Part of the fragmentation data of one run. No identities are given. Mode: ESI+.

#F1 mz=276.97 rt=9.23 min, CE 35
peak 148.16 7.25; peak 190.10 3.17; peak 201.15 4.89; peak 204.96 100.00; peak 221.12 6.12; peak 233.09 3.19; peak 235.29 8.84; peak 236.01 8.11; peak 245.22 2.51; peak 258.97 8.80

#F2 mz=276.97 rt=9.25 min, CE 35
peak 147.19 2.29; peak 148.18 7.77; peak 201.01 5.30; peak 204.91 100.00; peak 221.20 5.61; peak 222.69 2.87; peak 233.25 2.29; peak 235.31 5.70; peak 235.98 10.84; peak 259.01 12.92

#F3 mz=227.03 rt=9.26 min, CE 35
peak 154.99 21.07; peak 169.18 10.23; peak 185.88 13.39; peak 191.04 4.97; peak 206.12 4.24; peak 209.04 100.00; peak 209.86 5.33; peak 211.06 7.71; peak 211.96 4.00; peak 226.98 9.21

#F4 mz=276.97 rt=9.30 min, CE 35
peak 148.06 6.36; peak 190.03 3.54; peak 204.99 100.00; peak 221.15 4.07; peak 230.83 2.42; peak 233.06 3.36; peak 235.45 10.28; peak 236.12 10.17; peak 253.93 2.66; peak 259.00 8.60

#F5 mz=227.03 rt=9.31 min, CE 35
peak 154.98 16.49; peak 169.22 6.13; peak 181.07 8.14; peak 185.16 4.45; peak 186.09 14.33; peak 191.15 4.88; peak 208.98 100.00; peak 209.99 4.87; peak 211.22 6.09; peak 226.71 9.88

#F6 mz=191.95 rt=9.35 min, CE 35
peak 146.05 1.66; peak 174.05 2.54; peak 176.94 100.00

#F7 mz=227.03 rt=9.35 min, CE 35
peak 155.02 17.33; peak 169.25 5.68; peak 186.00 13.99; peak 191.13 7.50; peak 194.96 4.21; peak 206.26 5.33; peak 209.02 100.00; peak 209.84 3.49; peak 210.87 8.98; peak 226.86 11.95

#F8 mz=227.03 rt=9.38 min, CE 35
peak 154.88 16.99; peak 169.03 7.06; peak 181.00 5.91; peak 185.52 5.55; peak 186.13 13.55; peak 191.38 9.52; peak 209.00 100.00; peak 210.04 6.32; peak 211.15 12.70; peak 226.87 9.72

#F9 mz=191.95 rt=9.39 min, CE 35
peak 146.13 1.18; peak 150.89 1.49; peak 174.08 3.36; peak 176.97 100.00

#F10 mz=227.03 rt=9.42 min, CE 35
peak 135.13 3.10; peak 154.98 12.46; peak 169.19 6.73; peak 181.08 3.18; peak 185.87 13.88; peak 191.34 6.65; peak 209.14 100.00; peak 210.10 7.92; peak 211.06 8.48; peak 226.85 5.50

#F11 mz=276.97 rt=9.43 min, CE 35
peak 148.08 5.74; peak 201.11 4.12; peak 204.95 100.00; peak 221.24 2.89; peak 222.55 3.44; peak 231.17 3.02; peak 233.25 3.14; peak 235.15 6.29; peak 236.01 15.78; peak 258.92 9.23

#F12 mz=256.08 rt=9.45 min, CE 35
peak 124.04 100.00; peak 125.17 15.75; peak 130.23 1.56; peak 211.15 2.40; peak 213.98 2.22; peak 214.99 4.15; peak 219.19 3.07; peak 237.13 16.71; peak 238.11 7.89; peak 239.07 3.09

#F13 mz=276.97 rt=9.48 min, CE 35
peak 147.13 4.08; peak 148.17 5.76; peak 190.12 3.16; peak 200.20 4.35; peak 201.04 6.75; peak 204.95 100.00; peak 221.01 5.80; peak 235.25 10.03; peak 236.05 14.14; peak 258.98 12.48

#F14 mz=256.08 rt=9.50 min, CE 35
peak 124.04 100.00; peak 125.06 12.79; peak 130.23 1.57; peak 211.05 1.83; peak 214.08 1.14; peak 214.97 2.20; peak 219.28 2.73; peak 237.12 13.31; peak 238.04 6.43; peak 239.04 3.31

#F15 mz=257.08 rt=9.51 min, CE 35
peak 124.09 100.00; peak 125.06 45.70; peak 194.08 1.29; peak 211.06 1.95; peak 212.20 1.25; peak 216.02 2.48; peak 221.31 1.45; peak 228.88 1.44; peak 236.36 1.74; peak 239.18 5.97

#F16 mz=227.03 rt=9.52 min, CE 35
peak 155.01 16.67; peak 169.12 7.48; peak 181.06 6.15; peak 186.00 13.64; peak 191.17 8.86; peak 195.08 4.57; peak 209.08 100.00; peak 209.94 4.55; peak 211.03 5.61; peak 226.90 8.64

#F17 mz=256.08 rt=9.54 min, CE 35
peak 124.01 100.00; peak 125.15 13.90; peak 130.20 1.19; peak 211.09 1.15; peak 214.03 1.58; peak 215.04 2.54; peak 219.13 2.27; peak 237.05 11.47; peak 238.10 6.77; peak 239.10 2.99

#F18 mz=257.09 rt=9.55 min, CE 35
peak 124.04 100.00; peak 125.07 48.27; peak 194.04 1.06; peak 196.95 1.23; peak 211.03 2.56; peak 213.18 1.48; peak 215.96 3.20; peak 229.08 1.20; peak 239.18 6.38

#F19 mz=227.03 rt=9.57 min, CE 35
peak 154.98 20.10; peak 169.17 8.98; peak 181.05 5.73; peak 186.07 13.06; peak 191.18 6.10; peak 206.22 5.10; peak 209.05 100.00; peak 211.03 11.64; peak 218.04 4.72; peak 226.80 9.10

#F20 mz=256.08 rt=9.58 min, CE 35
peak 124.04 100.00; peak 125.06 12.30; peak 130.27 1.21; peak 211.13 1.63; peak 214.16 1.16; peak 215.01 1.72; peak 219.23 1.85; peak 237.18 10.80; peak 238.08 5.34; peak 239.15 2.37

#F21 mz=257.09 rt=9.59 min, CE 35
peak 124.06 100.00; peak 125.08 45.41; peak 211.14 1.54; peak 212.93 2.75; peak 215.96 1.79; peak 239.15 8.05; peak 240.22 1.10

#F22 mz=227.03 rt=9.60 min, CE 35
peak 155.13 17.75; peak 169.10 9.00; peak 185.87 16.04; peak 191.24 7.17; peak 195.09 6.30; peak 199.19 6.49; peak 209.01 100.00; peak 210.05 5.88; peak 211.09 8.65; peak 226.83 7.01

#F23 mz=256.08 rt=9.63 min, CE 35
peak 124.02 100.00; peak 125.01 13.28; peak 211.01 1.36; peak 214.08 1.36; peak 215.05 2.38; peak 219.18 2.56; peak 220.31 1.14; peak 237.12 13.66; peak 238.02 5.98; peak 239.17 4.20

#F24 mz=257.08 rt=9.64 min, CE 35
peak 124.03 100.00; peak 125.05 47.44; peak 193.89 1.49; peak 211.06 2.70; peak 213.19 1.68; peak 215.95 1.24; peak 229.11 1.78; peak 236.44 1.30; peak 239.21 6.24; peak 248.22 1.22

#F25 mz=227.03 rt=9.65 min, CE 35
peak 154.91 21.98; peak 169.22 9.75; peak 181.06 4.53; peak 185.17 5.48; peak 186.03 10.11; peak 191.18 9.55; peak 208.53 6.29; peak 209.14 100.00; peak 211.10 12.21; peak 226.96 11.24

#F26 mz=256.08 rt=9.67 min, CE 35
peak 124.07 100.00; peak 125.11 14.92; peak 130.24 1.75; peak 211.15 1.64; peak 214.10 1.83; peak 215.02 3.46; peak 219.23 2.52; peak 237.14 14.50; peak 238.01 8.14; peak 239.21 4.16

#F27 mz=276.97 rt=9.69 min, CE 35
peak 148.15 2.94; peak 187.00 2.32; peak 201.29 5.80; peak 204.93 100.00; peak 221.16 7.32; peak 222.61 2.81; peak 235.37 8.25; peak 236.00 9.55; peak 245.17 2.55; peak 259.06 6.23

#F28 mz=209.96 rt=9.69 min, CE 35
peak 130.13 6.10; peak 163.97 1.47; peak 168.88 16.54; peak 175.04 1.77; peak 186.96 2.32; peak 191.94 100.00; peak 193.07 31.49; peak 194.02 41.58; peak 194.91 1.89; peak 209.99 11.06

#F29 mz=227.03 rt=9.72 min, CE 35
peak 155.08 16.00; peak 169.16 6.22; peak 181.09 4.64; peak 185.17 5.15; peak 186.04 10.36; peak 191.22 8.67; peak 209.01 100.00; peak 209.96 6.74; peak 211.05 10.43; peak 226.85 5.16

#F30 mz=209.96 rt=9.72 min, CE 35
peak 130.12 4.33; peak 169.08 10.70; peak 182.17 2.28; peak 187.06 2.47; peak 191.92 100.00; peak 193.05 21.58; peak 194.06 51.61; peak 194.98 4.22; peak 196.00 2.84; peak 209.88 8.76

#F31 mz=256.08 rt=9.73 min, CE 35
peak 124.10 100.00; peak 130.27 1.19; peak 211.14 1.45; peak 213.82 1.07; peak 215.05 4.17; peak 232.90 1.25; peak 238.05 7.00; peak 239.11 2.58; peak 246.91 1.02

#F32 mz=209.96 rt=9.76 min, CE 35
peak 130.09 5.08; peak 168.95 13.06; peak 187.03 3.57; peak 191.43 7.84; peak 192.03 100.00; peak 193.00 24.37; peak 194.03 61.77; peak 195.17 3.23; peak 196.08 3.03; peak 209.88 11.17

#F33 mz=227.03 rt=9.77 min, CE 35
peak 155.13 11.32; peak 169.09 6.99; peak 185.23 4.71; peak 185.88 14.26; peak 191.20 5.53; peak 199.10 6.67; peak 209.15 100.00; peak 210.94 11.07; peak 211.85 5.61; peak 227.03 8.92

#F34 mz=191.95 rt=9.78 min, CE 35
peak 151.03 1.30; peak 164.20 1.06; peak 174.09 2.96; peak 176.95 100.00

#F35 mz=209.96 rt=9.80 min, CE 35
peak 130.05 4.28; peak 168.99 12.85; peak 175.17 1.12; peak 188.77 1.49; peak 191.87 100.00; peak 192.96 18.35; peak 194.08 32.62; peak 194.83 1.24; peak 196.02 1.42; peak 209.85 8.55

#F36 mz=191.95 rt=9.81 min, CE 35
peak 151.01 1.02; peak 164.06 1.01; peak 174.09 2.33; peak 176.98 100.00

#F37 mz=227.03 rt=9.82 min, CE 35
peak 155.02 14.51; peak 169.23 8.01; peak 181.22 5.89; peak 186.05 9.27; peak 191.26 5.24; peak 199.04 7.37; peak 208.99 100.00; peak 211.14 7.84; peak 214.84 7.43; peak 227.01 9.45

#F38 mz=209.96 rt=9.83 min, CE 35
peak 130.08 1.56; peak 167.19 1.47; peak 169.01 2.69; peak 179.17 4.84; peak 191.27 73.68; peak 192.00 72.75; peak 193.06 100.00; peak 194.07 15.78; peak 195.04 11.20; peak 209.95 6.42

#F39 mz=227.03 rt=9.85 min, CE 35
peak 135.12 3.64; peak 154.96 16.17; peak 169.20 6.69; peak 185.95 7.60; peak 191.37 4.86; peak 199.10 4.63; peak 209.04 100.00; peak 209.96 4.39; peak 210.99 7.36; peak 226.66 7.19

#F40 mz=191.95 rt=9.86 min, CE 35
peak 146.08 1.27; peak 151.03 1.26; peak 163.93 1.23; peak 174.14 4.34; peak 176.93 100.00

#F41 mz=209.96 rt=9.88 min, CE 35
peak 130.07 1.61; peak 168.96 2.93; peak 179.10 4.29; peak 189.64 1.95; peak 191.18 68.65; peak 191.98 78.91; peak 193.01 100.00; peak 194.06 16.02; peak 195.01 9.89; peak 209.94 6.21

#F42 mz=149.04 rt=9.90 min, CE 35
peak 93.14 1.61; peak 102.95 1.30; peak 107.15 2.39; peak 121.13 7.51; peak 131.08 5.31; peak 133.05 100.00

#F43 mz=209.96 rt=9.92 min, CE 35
peak 74.16 1.61; peak 167.10 1.54; peak 169.06 2.78; peak 179.19 3.90; peak 191.14 63.87; peak 191.97 81.30; peak 193.06 100.00; peak 194.07 13.44; peak 194.99 7.97; peak 209.94 6.86

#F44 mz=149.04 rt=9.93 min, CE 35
peak 93.18 1.65; peak 107.17 2.59; peak 121.01 8.15; peak 131.05 4.32; peak 133.01 100.00

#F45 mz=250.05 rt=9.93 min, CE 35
peak 189.10 1.79; peak 193.05 2.07; peak 208.95 100.00; peak 210.98 2.99; peak 226.87 28.00; peak 229.17 1.38; peak 232.06 6.16; peak 233.11 2.41; peak 234.18 12.29; peak 235.06 20.10

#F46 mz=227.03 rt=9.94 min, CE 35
peak 155.04 13.20; peak 169.18 9.20; peak 181.02 7.25; peak 186.00 15.19; peak 191.22 7.51; peak 199.17 8.07; peak 209.06 100.00; peak 210.12 11.10; peak 211.03 6.78; peak 226.79 10.40

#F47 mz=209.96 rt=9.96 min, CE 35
peak 74.11 1.69; peak 151.11 1.37; peak 168.94 2.93; peak 179.16 4.03; peak 191.09 62.94; peak 192.01 90.62; peak 193.07 100.00; peak 194.01 13.61; peak 195.06 11.06; peak 209.88 9.02

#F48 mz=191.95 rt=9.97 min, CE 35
peak 151.09 1.21; peak 164.10 1.22; peak 174.09 3.49; peak 176.98 100.00

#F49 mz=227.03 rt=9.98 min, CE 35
peak 155.07 14.92; peak 169.24 12.90; peak 185.91 8.11; peak 191.26 3.19; peak 199.08 5.61; peak 206.13 4.16; peak 209.05 100.00; peak 209.96 4.01; peak 211.01 7.96; peak 226.88 10.91

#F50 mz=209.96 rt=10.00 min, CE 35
peak 74.22 1.65; peak 151.17 1.53; peak 168.99 3.02; peak 179.02 4.03; peak 191.09 54.83; peak 191.98 96.53; peak 193.01 100.00; peak 194.06 13.98; peak 195.08 9.70; peak 210.00 6.69

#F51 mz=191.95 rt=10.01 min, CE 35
peak 146.01 1.45; peak 151.11 1.13; peak 163.99 1.08; peak 174.15 2.91; peak 177.00 100.00

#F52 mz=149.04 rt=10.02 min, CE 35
peak 93.18 1.55; peak 107.10 1.45; peak 121.10 4.91; peak 130.99 3.44; peak 133.07 100.00

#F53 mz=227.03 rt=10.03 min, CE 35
peak 155.00 10.63; peak 169.13 4.36; peak 181.03 3.15; peak 185.97 9.11; peak 191.23 7.72; peak 194.99 3.28; peak 209.04 100.00; peak 209.86 6.53; peak 210.99 8.63; peak 226.92 6.31

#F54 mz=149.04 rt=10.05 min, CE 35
peak 104.05 6.30; peak 107.19 3.92; peak 109.06 6.62; peak 121.07 5.13; peak 128.33 2.11; peak 129.93 9.55; peak 131.02 14.06; peak 131.99 22.57; peak 133.06 100.00; peak 134.15 12.59

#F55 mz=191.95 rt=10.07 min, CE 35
peak 146.10 1.56; peak 151.06 1.20; peak 163.91 1.37; peak 174.07 4.30; peak 177.00 100.00

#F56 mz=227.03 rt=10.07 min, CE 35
peak 154.97 18.68; peak 169.17 10.18; peak 181.03 8.39; peak 186.01 16.64; peak 191.15 9.45; peak 206.63 10.53; peak 208.99 100.00; peak 209.87 11.88; peak 211.04 7.98; peak 227.02 14.99

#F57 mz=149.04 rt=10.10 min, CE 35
peak 81.10 1.01; peak 93.19 1.41; peak 107.13 2.69; peak 121.13 5.17; peak 131.03 2.08; peak 133.05 100.00

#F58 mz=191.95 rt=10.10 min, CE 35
peak 146.06 1.31; peak 164.13 1.12; peak 174.03 4.84; peak 176.95 100.00

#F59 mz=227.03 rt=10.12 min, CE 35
peak 155.00 9.41; peak 169.06 6.25; peak 181.08 7.63; peak 185.92 9.28; peak 191.12 9.31; peak 195.16 2.83; peak 209.04 100.00; peak 210.01 6.18; peak 211.09 11.33; peak 226.96 6.88

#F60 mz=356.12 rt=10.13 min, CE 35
peak 177.05 46.26; peak 178.09 16.03; peak 194.15 3.18; peak 268.18 2.35; peak 310.04 1.39; peak 312.15 1.54; peak 338.10 25.56; peak 338.88 100.00; peak 339.81 76.27; peak 341.04 2.99

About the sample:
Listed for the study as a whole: Physcomitrium patens, blank sample
MS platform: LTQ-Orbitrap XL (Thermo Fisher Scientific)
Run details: treatment: 14C treatment; organism: Physcomitrium patens; strain: Gransden
Study: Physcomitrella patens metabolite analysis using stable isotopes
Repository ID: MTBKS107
